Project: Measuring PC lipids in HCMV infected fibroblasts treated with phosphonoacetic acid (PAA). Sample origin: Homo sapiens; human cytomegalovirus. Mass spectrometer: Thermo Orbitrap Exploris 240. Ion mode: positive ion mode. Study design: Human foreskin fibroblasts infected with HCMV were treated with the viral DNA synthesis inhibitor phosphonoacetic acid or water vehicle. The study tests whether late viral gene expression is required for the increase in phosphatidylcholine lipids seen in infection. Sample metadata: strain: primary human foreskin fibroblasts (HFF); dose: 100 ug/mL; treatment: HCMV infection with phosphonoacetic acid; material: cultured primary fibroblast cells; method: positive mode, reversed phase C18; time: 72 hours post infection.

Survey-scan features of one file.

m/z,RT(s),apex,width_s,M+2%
840.573,387,4.5e5,19,-
1004.682,387,3.7e5,5,-
986.669,387,3.4e5,5,-
219.174,387,2.6e5,44,-
724.489,387,2.1e5,18,-
972.654,387,1.7e5,6,-
761.588,387,1.6e5,18,-
848.638,388,6.3e5,6,-
879.579,388,6.0e5,13,-
200.201,388,4.2e5,67,-
756.479,388,2.4e5,13,-
734.569,388,1.7e5,5,-
493.424,388,1.6e5,10,-
734.497,389,9.0e5,15,-
757.537,389,9.0e5,5,-
862.653,389,7.7e5,5,-
813.503,389,5.8e5,6,-
836.463,389,5.2e5,9,-
859.516,389,4.7e5,5,-
716.462,389,4.0e5,7,-
738.564,389,3.9e5,7,-
808.513,389,3.6e5,18,-
959.749,389,3.1e5,4,-
955.487,389,2.5e5,7,-
740.520,389,2.4e5,6,-
835.485,389,2.3e5,5,-
1048.675,390,9.4e5,5,-
828.559,390,5.6e5,4,-
551.503,390,4.4e5,5,-
866.575,390,4.0e5,5,-
871.531,390,2.4e5,6,-
317.241,390,1.9e5,38,-
772.548,390,1.6e5,10,-
662.476,391,8.3e5,7,-
928.591,391,7.1e5,5,-
963.745,391,4.9e5,4,-
708.554,391,3.7e5,6,-
684.457,391,2.2e5,9,-
430.914,391,1.5e5,7,-
900.580,392,6.4e5,5,-
921.699,392,5.2e5,4,-
890.575,392,3.2e5,7,-
699.540,392,2.2e5,6,-
662.512,392,1.5e5,6,-
925.270,393,5.6e5,5,-
924.269,393,4.3e5,4,-
782.494,394,3.2e5,11,-
915.724,394,3.2e5,4,-
463.378,394,2.8e5,4,-
842.589,394,2.5e5,9,-
431.352,394,2.3e5,4,-
791.558,394,2.3e5,6,-
798.562,394,1.6e5,13,-
764.575,395,6.1e5,14,-
741.551,395,3.7e5,6,-
685.203,395,2.9e5,33,-
938.669,395,2.7e5,7,-
544.436,395,1.9e5,7,-
750.505,395,1.8e5,12,-
489.313,395,1.7e5,12,-
770.534,395,1.6e5,8,-
784.550,395,1.1e5,8,-
883.530,395,7.0e5,15,-
823.546,395,6.9e5,7,-
760.513,395,6.0e5,12,-
801.564,395,5.9e5,5,-
563.466,395,5.8e5,7,-
601.519,395,5.6e5,13,-
896.622,395,3.7e5,5,-
875.502,395,3.1e5,5,-
650.572,395,3.1e5,4,-
902.685,395,1.8e5,4,-
664.587,395,1.8e5,5,-
761.220,395,1.6e5,9,-
365.305,395,1.4e5,4,-
811.482,396,2.2e5,6,-
624.236,396,1.1e5,19,-
742.478,397,5.9e5,9,-
738.548,398,8.3e5,4,-
716.566,398,6.6e5,4,-
710.473,398,3.5e5,8,-
698.557,398,3.1e5,7,-
712.490,399,5.2e5,8,-
841.571,399,4.1e5,7,-
871.570,399,3.4e5,4,-
748.513,399,2.6e5,12,-
834.527,399,2.4e5,12,-
663.454,399,2.1e5,24,-
209.201,400,9.0e5,79,-
864.641,400,6.8e5,5,-
734.569,400,4.7e5,11,-
950.669,400,4.1e5,5,-
923.502,400,3.1e5,6,-
610.184,400,2.3e5,23,-
846.527,400,2.1e5,5,-
833.241,400,1.8e5,37,-
922.637,401,7.7e5,5,-
964.686,401,7.6e5,5,-
901.518,401,6.0e5,5,-
226.253,401,5.4e5,7,-
936.653,401,4.0e5,4,-
1236.801,401,3.6e5,4,-
214.217,401,2.7e5,7,-
724.692,401,2.6e5,6,-
1043.504,401,2.5e5,4,-
926.667,401,2.1e5,5,-
715.508,401,2.0e5,5,-
771.515,402,7.5e5,5,-
715.574,402,6.4e5,6,-
928.590,403,8.9e5,5,-
721.585,403,6.1e5,4,-
888.495,403,5.0e5,5,-
717.526,404,6.8e5,18,-
988.685,404,6.2e5,4,-
768.493,404,6.0e5,11,-
925.518,405,6.3e5,6,-
946.638,405,5.7e5,4,-
661.528,405,5.2e5,5,-
751.565,405,4.0e5,6,-
774.574,406,6.1e5,10,-
1052.709,407,6.5e5,5,-
760.585,407,5.9e5,11,-
775.579,407,5.5e5,8,-
750.562,408,7.8e5,14,-
1261.814,409,7.0e5,7,-
225.196,409,6.7e5,119,-
1421.106,409,6.1e5,4,-
786.527,410,5.8e5,12,-
664.527,411,6.2e5,10,-
664.491,411,5.5e5,5,-
855.514,411,4.0e5,9,-
685.204,412,3.3e5,10,-
863.648,413,6.1e5,5,-
684.203,413,4.6e5,8,-
727.509,413,2.6e5,7,-
727.038,414,4.6e5,6,-
611.608,414,4.2e5,6,-
806.492,414,3.7e5,8,-
766.596,415,6.5e5,8,-
858.525,415,6.4e5,12,-
888.494,415,4.2e5,7,-
586.504,415,3.6e5,4,-
491.457,416,3.0e5,6,-
903.679,417,8.2e5,5,-
889.664,417,7.5e5,6,-
636.496,417,6.4e5,9,-
894.605,417,3.9e5,6,-
819.586,418,8.9e5,5,-
769.558,418,7.9e5,9,-
824.541,418,7.0e5,3,-
751.572,418,6.4e5,7,-
861.633,418,5.9e5,5,-
859.530,418,3.0e5,7,-
834.525,419,6.2e5,11,-
759.562,419,8.0e5,7,-
830.569,419,5.5e5,9,-
779.540,420,6.6e5,24,-
765.578,420,3.2e5,12,-
1462.085,422,6.9e5,7,-
1195.821,422,5.6e5,5,-
744.047,424,9.0e5,7,-
833.673,425,9.3e5,9,-
920.622,429,8.5e5,4,-
1564.133,432,6.8e5,11,-
859.690,432,6.6e5,8,-
1578.068,433,5.0e5,11,-
803.610,434,8.1e5,10,-
798.528,434,7.8e5,10,-
804.494,434,6.2e5,7,-
826.602,434,6.0e5,7,-
684.202,434,5.6e5,10,-
719.606,435,8.6e5,8,-
1556.089,435,8.3e5,4,-
1580.095,435,6.9e5,9,-
506.384,435,6.5e5,15,-
235.169,435,5.2e5,11,-
366.373,436,8.9e5,15,-
1558.095,436,6.4e5,5,-
1479.119,437,6.6e5,11,-
750.584,437,6.5e5,10,-
1590.144,437,5.9e5,5,-
834.524,438,8.3e5,10,-
1128.738,438,4.8e5,6,-
1106.756,439,8.0e5,6,-
803.542,439,6.5e5,16,-
809.622,439,4.7e5,9,-
863.648,439,8.3e5,8,-
826.557,439,4.7e5,8,-
558.473,440,6.8e5,6,-
862.557,440,6.3e5,7,-
842.581,440,6.1e5,8,-
752.520,440,5.6e5,4,-
846.540,440,5.3e5,4,-
877.664,440,5.2e5,8,-
822.541,442,8.2e5,10,-
414.270,442,5.6e5,8,-
694.565,443,9.3e5,9,-
934.637,443,6.4e5,5,-
950.778,444,9.4e5,5,-
502.498,444,8.4e5,4,-
795.570,444,8.1e5,8,-
828.575,445,7.9e5,11,-
756.493,447,8.6e5,5,-
824.615,450,9.1e5,7,-
740.555,450,7.1e5,18,-
721.583,451,8.4e5,11,-
761.141,452,9.0e5,6,-
838.560,454,9.1e5,13,-
772.525,459,9.3e5,6,-
887.721,460,9.3e5,8,-
1131.757,461,8.7e5,5,-
807.570,461,7.0e5,10,-
1537.138,462,7.0e5,11,-
1486.117,463,7.0e5,6,-
1534.117,463,5.5e5,6,-
561.524,463,3.9e5,5,-
1511.123,464,8.5e5,6,-
803.664,465,9.3e5,4,-
831.641,465,8.4e5,10,-
781.555,466,4.3e5,9,-
839.663,466,3.0e5,7,-
1515.153,467,4.0e5,8,-
1538.151,468,5.7e5,8,-
782.650,469,8.9e5,4,-
918.542,469,8.1e5,13,-
858.599,469,6.3e5,10,-
772.524,469,5.3e5,5,-
796.523,469,5.2e5,6,-
829.679,469,3.9e5,5,-
1480.109,469,3.6e5,5,-
781.619,470,4.4e5,6,-
813.549,470,4.3e5,8,-
816.550,471,9.4e5,4,-
820.587,471,5.4e5,13,-
816.578,471,3.8e5,21,-
819.594,471,3.6e5,6,-
653.675,471,3.4e5,10,-
670.598,471,2.8e5,7,-
452.364,472,7.7e5,848,-
743.576,472,4.6e5,13,-
1546.113,472,3.6e5,7,-
656.582,472,3.0e5,5,-
507.387,472,2.2e5,6,-
1522.117,473,7.9e5,5,83
366.373,473,7.4e5,138,-
759.608,473,6.7e5,17,-
1474.122,473,6.0e5,4,-
853.679,473,5.9e5,10,-
1160.800,473,4.8e5,7,-
1504.110,473,4.5e5,7,-
285.298,473,4.2e5,736,-
1137.806,473,4.0e5,4,-
841.579,473,4.0e5,19,-
528.308,473,2.7e5,4,-
968.701,474,9.1e5,6,-
871.690,474,6.8e5,7,-
257.267,474,6.6e5,770,-
822.658,474,6.3e5,8,-
1530.144,474,6.1e5,7,-
1556.159,474,5.7e5,10,-
629.550,474,5.5e5,6,-
1548.132,474,4.9e5,7,-
808.527,474,3.7e5,10,-
781.591,474,3.6e5,10,-
832.240,474,3.2e5,13,-
731.542,474,2.7e5,8,-
1122.788,475,7.8e5,4,-
1528.129,475,5.4e5,6,-
819.659,475,5.4e5,5,-
1506.146,475,5.1e5,7,-
723.600,475,5.0e5,11,-
1145.773,475,4.4e5,5,-
1582.175,475,3.8e5,13,-
790.533,476,8.3e5,8,-
1388.886,476,5.9e5,5,-
850.573,476,4.3e5,13,-
704.522,476,3.5e5,23,-
1567.153,476,2.8e5,7,-
1073.855,477,5.7e5,4,-
600.556,477,5.5e5,4,-
1031.809,477,4.7e5,4,-
1564.134,477,4.1e5,7,-
800.556,478,8.5e5,13,-
1010.690,478,6.8e5,4,-
563.465,478,3.9e5,4,-
850.631,478,7.1e5,8,-
1148.802,478,3.1e5,4,-
202.180,478,2.5e5,13,-
1574.211,480,5.8e5,8,-
849.626,480,5.7e5,8,-
775.632,480,5.1e5,11,-
785.625,480,4.5e5,12,-
873.704,480,4.4e5,5,-
866.589,480,3.4e5,15,-
507.387,480,3.2e5,11,-
1534.216,481,6.9e5,5,-
804.547,481,4.6e5,28,-
807.569,481,4.2e5,7,-
1560.197,481,3.9e5,11,83
888.648,481,3.3e5,9,-
214.216,481,3.2e5,13,-
796.668,482,5.8e5,4,-
895.576,482,4.8e5,9,-
875.720,482,4.4e5,9,-
822.124,482,3.3e5,6,-
773.653,483,8.9e5,6,-
804.592,483,7.9e5,6,-
812.544,483,6.6e5,16,-
889.736,483,6.1e5,8,-
589.480,483,5.8e5,6,-
800.108,483,5.3e5,10,-
1542.185,483,5.2e5,7,-
878.585,483,5.1e5,8,-
1564.167,483,4.0e5,9,-
640.588,483,3.9e5,7,-
861.617,483,3.6e5,10,-
1598.207,484,7.0e5,9,70
811.100,484,6.4e5,9,-
1602.236,484,4.7e5,9,-
549.488,484,3.9e5,5,-
654.603,484,3.9e5,4,-
784.621,485,8.5e5,14,-
704.558,485,5.7e5,5,-
504.308,485,5.1e5,10,-
508.339,486,4.1e5,6,-
627.575,486,3.9e5,6,-
720.554,486,1.9e5,6,-
480.308,487,7.8e5,8,-
1175.762,487,7.7e5,4,-
1603.242,487,3.2e5,5,-
822.599,488,9.1e5,19,-
821.652,488,7.2e5,10,-
706.574,488,5.1e5,4,-
828.639,488,3.6e5,11,-
837.685,489,5.3e5,10,-
972.588,490,7.3e5,11,-
892.657,490,7.0e5,5,-
852.589,490,5.5e5,7,-
237.164,490,3.6e5,19,-
824.553,490,3.4e5,8,-
816.606,491,7.2e5,5,-
762.560,491,6.9e5,4,-
1075.713,491,6.6e5,6,-
804.605,491,6.6e5,5,-
792.567,491,6.5e5,9,-
818.588,491,6.4e5,6,-
843.739,491,5.3e5,6,-
694.634,491,4.5e5,8,-
822.578,491,4.2e5,4,-
801.568,491,4.0e5,6,-
774.539,492,7.0e5,7,-
885.785,492,5.9e5,7,-
831.695,492,5.4e5,18,-
615.496,492,3.5e5,8,-
846.622,493,7.5e5,19,-
761.623,494,6.3e5,18,-
718.537,494,2.6e5,17,-
733.593,495,4.1e5,6,-
226.217,495,2.1e5,21,-
827.574,495,1.9e5,12,-
436.342,495,1.8e5,13,-
648.629,495,1.5e5,5,-
296.331,496,3.9e5,4,-
842.563,496,3.6e5,4,-
973.592,496,2.2e5,5,-
630.618,496,2.2e5,5,-
854.718,496,1.5e5,5,-
626.587,496,1.5e5,8,-
825.684,497,8.3e5,9,-
538.539,497,3.5e5,42,-
778.572,498,7.7e5,6,-
824.615,499,7.7e5,12,-
945.626,499,4.8e5,7,-
785.651,499,3.6e5,8,-
660.556,499,3.5e5,6,-
823.161,499,3.1e5,8,-
868.604,499,2.4e5,16,-
682.634,499,2.2e5,6,-
872.637,499,7.6e5,18,-
1033.823,499,5.1e5,5,-
1075.871,499,4.7e5,6,-
1012.705,499,4.2e5,4,-
862.628,499,4.0e5,12,-
632.598,499,3.7e5,4,-
786.634,499,3.1e5,11,-
564.425,499,2.3e5,8,-
1172.800,499,1.9e5,7,-
818.592,499,1.5e5,28,-
230.211,499,1.4e5,49,-
203.081,500,6.7e5,6,-
636.556,500,3.7e5,9,-
894.622,500,3.2e5,18,-
987.615,500,2.6e5,10,-
707.542,500,1.6e5,11,-
841.579,500,1.5e5,25,-
830.607,500,1.3e5,6,-
811.666,501,8.1e5,11,-
1000.766,501,7.3e5,5,-
796.584,501,6.8e5,7,-
858.676,501,2.7e5,7,-
